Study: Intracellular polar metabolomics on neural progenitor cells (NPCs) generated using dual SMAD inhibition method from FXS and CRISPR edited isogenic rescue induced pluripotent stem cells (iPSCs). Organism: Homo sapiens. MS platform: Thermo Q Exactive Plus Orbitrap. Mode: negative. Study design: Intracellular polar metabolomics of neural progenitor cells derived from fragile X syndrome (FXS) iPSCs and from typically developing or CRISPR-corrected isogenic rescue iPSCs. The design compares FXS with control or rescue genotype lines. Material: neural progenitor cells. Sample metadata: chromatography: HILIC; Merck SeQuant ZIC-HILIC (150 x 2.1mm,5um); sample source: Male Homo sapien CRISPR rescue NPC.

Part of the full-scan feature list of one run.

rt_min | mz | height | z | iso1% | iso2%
7.98 | 106.040 | 6.9e6 | 1 | 6 | -
7.98 | 107.035 | 4.5e6 | - | - | -
7.98 | 125.023 | 2.1e6 | - | - | -
7.98 | 109.039 | 1.9e6 | 1 | 6 | -
7.98 | 132.056 | 1.9e6 | - | - | -
7.98 | 145.051 | 1.7e6 | 1 | 8 | 4
7.98 | 83.024 | 1.6e6 | - | - | -
7.98 | 139.983 | 1.3e6 | - | - | -
7.98 | 91.029 | 9.2e5 | - | - | -
7.98 | 121.051 | 8.8e5 | - | - | -
7.98 | 71.012 | 8.6e5 | - | - | -
7.98 | 148.051 | 8.3e5 | - | - | -
7.98 | 92.024 | 7.5e5 | - | - | -
7.98 | 82.028 | 7.4e5 | - | - | -
7.98 | 171.067 | 7.2e5 | 1 | 10 | -
7.98 | 122.035 | 7.0e5 | - | - | -
8.00 | 172.957 | 5.5e6 | - | - | -
8.00 | 88.039 | 4.6e6 | 1 | 3 | -
8.00 | 101.023 | 1.5e6 | - | - | -
8.00 | 95.979 | 1.3e6 | - | - | -
8.00 | 87.007 | 1.0e6 | - | - | -
8.00 | 96.976 | 9.4e5 | - | - | -
8.02 | 154.946 | 2.2e6 | - | - | -
8.02 | 113.023 | 2.0e6 | - | - | -
8.02 | 179.055 | 9.9e5 | 1 | 7 | -
8.05 | 121.028 | 8.6e5 | - | - | -
8.07 | 85.028 | 1.1e6 | - | - | -
8.07 | 192.087 | 1.1e6 | 1 | 8 | -
8.10 | 129.018 | 1.2e6 | - | - | -
8.10 | 158.045 | 7.2e5 | - | - | -
8.12 | 325.125 | 1.3e6 | 1 | 13 | -
8.15 | 313.113 | 1.6e6 | 1 | 11 | -
8.17 | 165.018 | 6.0e6 | - | - | -
8.17 | 142.998 | 2.6e6 | - | - | -
8.17 | 319.027 | 1.7e6 | - | - | -
8.19 | 94.979 | 2.8e7 | - | - | -
8.19 | 173.008 | 1.8e6 | 1 | 6 | 26
8.21 | 145.061 | 7.0e7 | 1 | 6 | 1
8.21 | 127.050 | 6.6e6 | 1 | 5 | -
8.21 | 124.006 | 3.3e6 | 1 | 2 | -
8.21 | 96.976 | 9.8e5 | - | - | -
8.21 | 319.078 | 7.8e5 | 1 | 14 | 1
8.24 | 175.024 | 9.2e7 | 1 | 7 | 1
8.24 | 174.016 | 1.4e6 | - | - | -
8.24 | 540.054 | 2.3e6 | 1 | 18 | 4
8.24 | 662.103 | 1.9e6 | 1 | 24 | 6
8.26 | 115.002 | 5.1e6 | - | - | -
8.26 | 87.007 | 2.9e6 | 1 | 4 | -
8.26 | 131.045 | 2.1e6 | - | - | -
8.26 | 121.040 | 1.4e6 | - | - | -
8.26 | 129.037 | 9.7e5 | - | - | -
8.33 | 466.124 | 9.4e5 | 1 | 16 | 4
8.36 | 106.040 | 6.0e6 | 1 | 5 | 3
8.36 | 487.178 | 4.5e6 | 1 | 20 | 5
8.36 | 145.051 | 1.4e6 | - | - | -
8.36 | 83.024 | 1.1e6 | - | - | -
8.36 | 91.029 | 8.5e5 | - | - | -
8.36 | 92.024 | 7.3e5 | - | - | -
8.38 | 94.979 | 3.1e7 | - | - | -
8.38 | 161.045 | 1.2e7 | - | - | -
8.38 | 76.969 | 8.3e6 | - | - | -
8.38 | 341.109 | 4.3e6 | 1 | 14 | 3
8.38 | 107.035 | 3.3e6 | 1 | 5 | -
8.38 | 95.979 | 1.7e6 | - | - | -
8.38 | 121.051 | 8.3e5 | - | - | -
8.38 | 473.163 | 9.6e5 | 1 | 17 | 4
8.41 | 377.086 | 1.3e6 | 1 | 14 | 32
8.43 | 188.056 | 8.6e6 | 1 | 7 | -
8.45 | 172.957 | 9.5e6 | - | - | -
8.45 | 154.946 | 3.8e6 | - | - | -
8.45 | 232.924 | 2.0e6 | - | - | -
8.45 | 173.957 | 9.7e5 | 1 | 15 | -
8.48 | 208.934 | 1.3e6 | - | - | -
8.50 | 96.976 | 1.1e6 | - | - | -
8.50 | 87.007 | 9.6e5 | - | - | -
8.50 | 74.023 | 9.6e5 | - | - | -
8.50 | 75.007 | 8.3e5 | - | - | -
8.52 | 104.034 | 2.3e6 | - | - | -
8.52 | 200.056 | 1.8e6 | 1 | 7 | -
8.52 | 133.013 | 1.6e6 | - | - | -
8.53 | 306.077 | 1.9e7 | 1 | 11 | 4
8.55 | 74.023 | 3.4e6 | - | - | -
8.57 | 88.039 | 3.9e6 | - | - | -
8.57 | 152.001 | 1.0e6 | - | - | -
8.57 | 121.040 | 7.7e5 | - | - | -
8.59 | 94.979 | 4.5e7 | - | - | -
8.59 | 76.969 | 1.0e7 | - | - | -
8.59 | 114.018 | 2.5e6 | - | - | -
8.59 | 89.023 | 2.4e6 | - | - | -
8.59 | 125.023 | 2.0e6 | - | - | -
8.59 | 133.013 | 2.0e6 | 1 | 6 | -
8.59 | 96.976 | 1.6e6 | - | - | -
8.59 | 112.039 | 7.4e5 | - | - | -
8.64 | 168.027 | 7.0e5 | - | - | -
8.65 | 315.081 | 1.0e6 | - | - | -
8.66 | 146.045 | 9.3e7 | 1 | 5 | 1
8.66 | 102.055 | 1.1e7 | 1 | 4 | -
8.66 | 89.023 | 2.1e6 | - | - | -
8.66 | 96.976 | 1.0e6 | - | - | -
8.69 | 128.034 | 2.6e7 | 1 | 6 | -
8.69 | 115.002 | 2.2e6 | - | - | -
8.71 | 174.040 | 2.1e8 | 1 | 7 | 1
8.71 | 130.050 | 1.5e7 | 1 | 6 | -
8.71 | 88.039 | 5.7e6 | - | - | -
8.71 | 114.018 | 4.3e6 | 1 | 5 | -
8.71 | 78.958 | 3.5e6 | - | - | -
8.71 | 156.029 | 2.5e6 | 1 | 6 | -
8.71 | 112.039 | 1.6e6 | - | - | -
8.71 | 175.037 | 7.7e5 | - | - | -
8.74 | 76.969 | 8.8e6 | - | - | -
8.76 | 109.039 | 1.5e6 | 1 | 6 | -
8.76 | 174.033 | 1.4e6 | - | - | -
8.76 | 83.024 | 1.0e6 | - | - | -
8.78 | 106.040 | 7.2e6 | - | - | -
8.78 | 132.055 | 2.0e6 | - | - | -
8.78 | 145.051 | 1.5e6 | - | - | -
8.78 | 157.051 | 1.0e6 | - | - | -
8.78 | 118.040 | 9.7e5 | - | - | -
8.78 | 121.051 | 9.6e5 | - | - | -
8.78 | 171.067 | 7.8e5 | - | - | -
8.78 | 130.040 | 7.1e5 | - | - | -
8.81 | 88.039 | 8.4e6 | 1 | 4 | -
8.81 | 107.035 | 4.9e6 | - | - | -
8.81 | 244.059 | 2.4e6 | 1 | 9 | -
8.83 | 96.968 | 7.1e6 | - | - | -
8.83 | 182.058 | 4.7e6 | - | - | -
8.83 | 91.029 | 9.7e5 | - | - | -
8.85 | 115.002 | 2.4e6 | 1 | 6 | -
8.88 | 132.029 | 5.7e7 | 1 | 4 | 1
8.88 | 113.023 | 1.1e6 | - | - | -
8.88 | 75.007 | 8.8e5 | - | - | -
8.95 | 133.013 | 2.3e6 | - | - | -
8.95 | 154.946 | 1.3e6 | - | - | -
9.00 | 94.979 | 2.1e7 | - | - | -
9.00 | 147.029 | 4.8e6 | - | - | -
9.04 | 175.024 | 1.4e6 | 1 | 6 | -
9.09 | 117.018 | 2.9e6 | - | - | -
9.12 | 606.075 | 1.3e7 | 1 | 20 | 5
9.12 | 147.029 | 1.2e7 | 1 | 5 | 1
9.12 | 129.018 | 4.7e6 | 1 | 5 | -
9.12 | 128.034 | 3.1e6 | - | - | -
9.12 | 302.534 | 7.8e5 | 2 | 21 | -
9.12 | 246.968 | 1.2e6 | - | - | -
9.12 | 613.140 | 1.0e6 | 1 | 24 | 6
9.12 | 324.946 | 8.9e5 | - | - | -
9.14 | 154.946 | 1.8e6 | - | - | -
9.14 | 145.051 | 1.6e6 | 1 | 7 | 5
9.14 | 168.990 | 1.2e6 | - | - | -
9.14 | 85.028 | 9.2e5 | - | - | -
9.14 | 121.051 | 9.0e5 | - | - | -
9.14 | 122.035 | 7.9e5 | - | - | -
9.14 | 91.029 | 7.4e5 | - | - | -
9.14 | 112.050 | 7.3e5 | - | - | -
9.14 | 118.040 | 7.2e5 | - | - | -
9.16 | 87.007 | 3.0e6 | 1 | 3 | 5
9.16 | 202.072 | 1.2e6 | 1 | 11 | -
9.19 | 208.934 | 7.7e5 | - | - | -
9.21 | 172.957 | 7.0e6 | - | - | -
9.23 | 76.969 | 5.7e6 | - | - | -
9.23 | 191.019 | 3.2e6 | 1 | 7 | -
9.23 | 128.034 | 2.6e6 | - | - | -
9.23 | 173.008 | 1.2e6 | 1 | 7 | -
9.23 | 111.008 | 1.1e6 | 1 | 5 | -
9.26 | 94.979 | 2.3e7 | - | - | -
9.26 | 154.946 | 2.6e6 | - | - | -
9.26 | 95.979 | 1.3e6 | - | - | -
9.26 | 232.924 | 1.1e6 | - | - | -
9.26 | 173.957 | 7.6e5 | - | - | -
9.33 | 145.013 | 1.9e7 | 1 | 5 | 1
9.33 | 101.023 | 1.1e7 | 1 | 5 | 1
9.33 | 78.958 | 2.5e6 | - | - | -
9.40 | 128.034 | 2.3e6 | - | - | -
9.40 | 217.989 | 2.0e6 | - | - | -
9.40 | 96.976 | 7.7e5 | - | - | -
9.41 | 295.967 | 1.9e6 | - | - | -
9.43 | 140.011 | 1.1e7 | 1 | 2 | 1
9.45 | 78.958 | 1.0e7 | - | - | -
9.45 | 96.968 | 5.6e6 | - | - | -
9.45 | 229.012 | 9.5e5 | 1 | 5 | 7
9.45 | 234.913 | 2.3e6 | - | - | -
9.45 | 252.924 | 1.8e6 | - | - | -
9.45 | 312.891 | 1.4e6 | - | - | -
9.48 | 333.059 | 9.1e5 | 1 | 11 | 3
9.48 | 237.988 | 7.7e5 | - | - | -
9.50 | 314.880 | 1.3e6 | - | - | -
9.52 | 134.016 | 2.3e6 | - | - | -
9.52 | 118.040 | 9.3e5 | - | - | -
9.52 | 90.008 | 7.6e5 | - | - | -
9.52 | 171.067 | 7.0e5 | - | - | -
9.55 | 259.022 | 8.4e5 | 1 | 11 | -
9.57 | 94.979 | 1.1e7 | - | - | -
9.62 | 96.968 | 3.6e7 | 1 | 0 | 1
9.62 | 78.958 | 2.3e7 | - | - | -
9.62 | 176.935 | 6.4e6 | - | - | -
9.62 | 71.012 | 9.6e5 | - | - | -
9.64 | 133.013 | 8.4e7 | 1 | 4 | 1
9.64 | 115.002 | 1.1e7 | 1 | 5 | 1
9.64 | 194.946 | 7.0e6 | - | - | -
9.64 | 89.023 | 2.9e6 | - | - | -
9.64 | 91.029 | 7.9e5 | - | - | -
9.69 | 179.055 | 6.5e6 | 1 | 6 | 1
9.71 | 78.958 | 2.1e7 | - | - | -
9.71 | 134.046 | 9.9e6 | - | - | -
9.71 | 87.007 | 7.2e5 | - | - | -
9.76 | 445.053 | 1.1e6 | 1 | 12 | 3
9.78 | 96.968 | 3.0e7 | - | - | -
9.81 | 334.880 | 1.5e6 | 1 | 6 | -
9.83 | 94.979 | 1.1e7 | - | - | -
9.83 | 128.034 | 2.0e6 | - | - | -
9.83 | 109.039 | 1.7e6 | - | - | -
9.83 | 91.029 | 8.0e5 | - | - | -
9.86 | 134.046 | 9.6e6 | - | - | -
9.90 | 135.029 | 6.2e6 | 1 | 4 | -
9.90 | 207.014 | 8.8e5 | - | - | -
9.93 | 505.989 | 4.2e6 | 1 | 12 | 3
9.95 | 94.979 | 1.0e7 | - | - | -
9.96 | 565.048 | 2.2e7 | 1 | 18 | 5
9.96 | 402.995 | 2.3e6 | - | - | -
10.00 | 134.046 | 1.1e7 | - | - | -
10.00 | 125.023 | 2.2e6 | - | - | -
10.00 | 418.093 | 7.2e5 | 1 | 18 | -
10.03 | 364.082 | 2.7e7 | 1 | 13 | 4
10.03 | 272.089 | 1.7e6 | 1 | 10 | -
10.03 | 462.059 | 8.9e5 | 1 | 16 | -
10.05 | 128.034 | 2.1e6 | - | - | -
10.05 | 113.023 | 1.2e6 | - | - | -
10.07 | 246.062 | 1.0e6 | 1 | 12 | -
10.10 | 96.968 | 1.7e7 | - | - | -
10.10 | 132.029 | 1.5e6 | - | - | -
10.10 | 175.035 | 1.4e6 | 1 | 6 | -
10.12 | 94.979 | 1.1e7 | - | - | -
10.12 | 179.019 | 9.2e5 | - | - | -
10.19 | 128.034 | 2.5e6 | - | - | -
10.22 | 303.083 | 2.8e7 | 1 | 13 | 2
10.22 | 285.073 | 1.3e7 | 1 | 12 | 2
10.22 | 401.061 | 5.6e6 | 1 | 12 | 3
10.22 | 443.017 | 3.2e6 | 1 | 17 | 3
10.22 | 461.027 | 1.8e6 | 1 | 15 | -
10.24 | 184.985 | 1.6e6 | 1 | 5 | -
10.24 | 489.077 | 9.9e5 | 1 | 17 | 4
10.24 | 91.029 | 9.1e5 | - | - | -
10.26 | 145.051 | 1.7e6 | - | - | -
10.26 | 122.035 | 9.2e5 | - | - | -
10.26 | 92.024 | 7.9e5 | - | - | -
10.29 | 118.997 | 1.0e6 | - | - | -
10.31 | 149.008 | 4.5e6 | - | - | -
10.33 | 94.979 | 1.1e7 | - | - | -
10.43 | 94.979 | 1.2e7 | - | - | -
10.43 | 134.046 | 9.8e6 | - | - | -
10.43 | 135.944 | 2.5e6 | - | - | -
10.43 | 137.939 | 9.9e5 | - | - | -
10.45 | 236.902 | 2.3e6 | - | - | -
10.48 | 168.980 | 3.1e6 | 1 | 3 | 5
10.48 | 296.870 | 8.1e5 | - | - | -
10.48 | 254.913 | 3.8e6 | - | - | -
10.48 | 374.847 | 1.0e6 | 1 | 16 | -
10.50 | 314.880 | 3.0e6 | - | - | -
10.50 | 312.891 | 1.8e6 | - | - | -
10.53 | 137.939 | 8.9e5 | - | - | -
10.55 | 152.001 | 7.3e5 | - | - | -
10.56 | 254.991 | 1.9e6 | 1 | 7 | 2
10.57 | 96.968 | 1.2e7 | - | - | -
10.60 | 106.040 | 5.8e6 | - | - | -
10.60 | 145.051 | 1.4e6 | - | - | -
10.60 | 157.051 | 7.5e5 | - | - | -
10.60 | 130.040 | 7.2e5 | - | - | -
10.65 | 166.974 | 1.8e6 | 1 | 4 | -
10.65 | 244.952 | 9.5e5 | - | - | -
10.67 | 94.979 | 1.2e7 | - | - | -
10.69 | 88.987 | 3.2e6 | 1 | 2 | -
10.70 | 228.921 | 9.7e5 | - | - | -
10.74 | 96.959 | 1.5e7 | - | - | -
10.77 | 94.979 | 1.3e7 | - | - | -
10.77 | 109.039 | 1.7e6 | - | - | -
10.77 | 134.035 | 9.1e5 | - | - | -
10.77 | 133.050 | 7.8e5 | - | - | -
10.77 | 611.145 | 1.6e6 | 1 | 25 | -
10.86 | 174.937 | 5.2e6 | - | - | -
10.86 | 98.955 | 1.7e6 | - | - | -
10.86 | 128.034 | 1.7e6 | - | - | -
10.86 | 252.915 | 1.6e6 | - | - | -
10.86 | 348.903 | 7.9e5 | 1 | 16 | 11
10.86 | 194.936 | 7.5e5 | - | - | -
10.89 | 94.979 | 1.4e7 | - | - | -
10.89 | 194.927 | 1.9e6 | - | - | -
10.91 | 87.007 | 7.9e5 | - | - | -
10.98 | 482.962 | 1.4e6 | 1 | 12 | 3
11.01 | 173.008 | 2.2e6 | 1 | 6 | -
11.01 | 129.018 | 1.9e6 | - | - | -
11.01 | 85.028 | 1.3e6 | - | - | -
11.01 | 87.007 | 1.0e6 | - | - | -
11.01 | 133.050 | 7.0e5 | - | - | -
11.03 | 191.019 | 4.7e7 | 1 | 7 | 2
11.03 | 111.008 | 6.6e6 | 1 | 6 | -
11.06 | 94.979 | 1.4e7 | - | - | -
11.06 | 89.023 | 1.9e6 | - | - | -
11.08 | 91.029 | 1.1e6 | - | - | -
11.10 | 101.023 | 1.1e6 | - | - | -
11.10 | 95.979 | 7.8e5 | - | - | -
11.13 | 175.024 | 2.3e6 | 1 | 7 | -
11.13 | 157.013 | 9.3e5 | - | - | -
11.18 | 113.023 | 1.3e6 | - | - | -
11.20 | 121.040 | 9.3e5 | - | - | -
11.22 | 133.051 | 7.2e5 | - | - | -
11.25 | 96.968 | 7.9e6 | - | - | -
11.27 | 94.979 | 1.6e7 | - | - | -
11.27 | 78.958 | 5.3e6 | - | - | -
11.34 | 304.079 | 1.5e6 | 1 | 11 | 1
11.37 | 106.040 | 1.2e7 | 1 | 6 | 3
11.37 | 107.035 | 8.5e6 | 1 | 4 | -
11.37 | 132.056 | 3.1e6 | 1 | 8 | -
11.37 | 145.051 | 3.1e6 | 1 | 7 | -
11.37 | 109.040 | 3.1e6 | 1 | 5 | -
11.37 | 83.024 | 2.2e6 | - | - | -
11.37 | 122.035 | 1.7e6 | - | - | -
11.37 | 91.029 | 1.7e6 | - | - | -
11.37 | 148.051 | 1.7e6 | 1 | 8 | -
11.37 | 118.040 | 1.6e6 | 1 | 7 | -
11.37 | 121.051 | 1.6e6 | 1 | 5 | -
11.37 | 163.062 | 1.4e6 | - | - | -
11.37 | 134.035 | 1.3e6 | - | - | -
11.37 | 136.051 | 1.3e6 | - | - | -
11.37 | 130.040 | 1.3e6 | - | - | -
11.37 | 120.056 | 1.2e6 | - | - | -
11.37 | 157.051 | 1.2e6 | - | - | -
11.37 | 171.067 | 1.1e6 | 1 | 7 | -
11.37 | 92.024 | 1.1e6 | - | - | -
11.37 | 133.051 | 1.1e6 | - | - | -
11.37 | 105.045 | 1.0e6 | - | - | -
11.37 | 159.067 | 1.0e6 | - | - | -
11.37 | 82.028 | 8.9e5 | - | - | -
11.37 | 90.008 | 8.8e5 | - | - | -
11.37 | 150.066 | 8.3e5 | - | - | -
11.37 | 147.067 | 8.0e5 | - | - | -
11.37 | 175.062 | 7.8e5 | - | - | -
11.37 | 186.078 | 7.7e5 | - | - | -
11.37 | 108.019 | 7.3e5 | - | - | -
11.37 | 124.051 | 7.1e5 | - | - | -
11.44 | 94.979 | 1.6e7 | - | - | -
11.44 | 87.007 | 7.7e5 | - | - | -
11.51 | 133.050 | 8.0e5 | - | - | -
11.54 | 422.088 | 8.4e5 | 1 | 15 | 4
11.63 | 174.946 | 7.6e6 | - | - | -
11.68 | 76.969 | 4.2e6 | - | - | -
11.70 | 94.979 | 1.7e7 | - | - | -
11.70 | 135.944 | 3.1e6 | - | - | -
11.80 | 134.046 | 9.1e6 | - | - | -
11.83 | 94.979 | 1.8e7 | - | - | -
11.83 | 76.969 | 4.3e6 | - | - | -
11.85 | 579.028 | 1.5e7 | 1 | 18 | 5
11.95 | 134.046 | 8.8e6 | - | - | -
11.95 | 174.946 | 7.9e6 | - | - | -
11.95 | 135.944 | 3.3e6 | - | - | -
11.99 | 76.969 | 3.9e6 | - | - | -
12.04 | 94.979 | 1.8e7 | - | - | -
12.12 | 134.046 | 8.8e6 | - | - | -
12.12 | 174.946 | 8.3e6 | - | - | -
12.12 | 135.944 | 3.6e6 | 1 | 3 | 38
12.12 | 330.902 | 1.8e6 | - | - | -
12.12 | 372.858 | 7.9e5 | - | - | -
12.14 | 252.924 | 5.3e6 | - | - | -
12.16 | 325.185 | 8.4e5 | - | - | -
12.21 | 234.914 | 6.1e6 | - | - | -
12.21 | 312.892 | 4.0e6 | - | - | -
12.21 | 294.881 | 1.1e6 | - | - | -
12.21 | 390.869 | 1.0e6 | - | - | -
12.21 | 311.169 | 8.9e5 | - | - | -
12.28 | 406.903 | 8.7e5 | - | - | -
12.31 | 94.979 | 1.8e7 | - | - | -
12.41 | 95.979 | 9.9e5 | - | - | -
12.46 | 441.985 | 1.6e6 | 1 | 16 | 2
12.48 | 134.046 | 8.9e6 | - | - | -
12.50 | 302.052 | 3.7e7 | 1 | 12 | 2
12.50 | 110.024 | 3.2e6 | 1 | 5 | -
12.51 | 320.063 | 6.1e7 | 1 | 13 | 2
12.51 | 240.051 | 9.7e6 | 1 | 11 | -
12.53 | 216.051 | 9.6e5 | 1 | 10 | -
12.55 | 94.979 | 2.0e7 | - | - | -
12.55 | 284.042 | 8.0e5 | - | - | -
12.67 | 94.979 | 2.0e7 | - | - | -
12.67 | 76.969 | 5.1e6 | - | - | -
12.67 | 78.958 | 2.8e6 | - | - | -
12.69 | 122.035 | 9.6e5 | - | - | -
12.82 | 94.979 | 1.9e7 | - | - | -
12.82 | 254.913 | 7.2e5 | - | - | -
12.89 | 134.046 | 9.7e6 | - | - | -
12.91 | 94.979 | 2.1e7 | - | - | -
12.91 | 78.958 | 3.2e6 | - | - | -
12.94 | 174.946 | 6.1e6 | - | - | -
13.01 | 173.104 | 1.2e6 | - | - | -
13.06 | 94.979 | 2.0e7 | - | - | -
13.06 | 76.969 | 4.8e6 | - | - | -
13.13 | 135.944 | 2.7e6 | - | - | -
13.18 | 330.902 | 1.7e6 | - | - | -
13.18 | 234.914 | 5.7e6 | - | - | -
13.18 | 294.881 | 1.0e6 | - | - | -
13.18 | 372.858 | 7.6e5 | 1 | 21 | -
13.20 | 174.946 | 6.5e6 | - | - | -
13.27 | 194.905 | 1.0e6 | - | - | -
13.35 | 94.979 | 2.0e7 | - | - | -
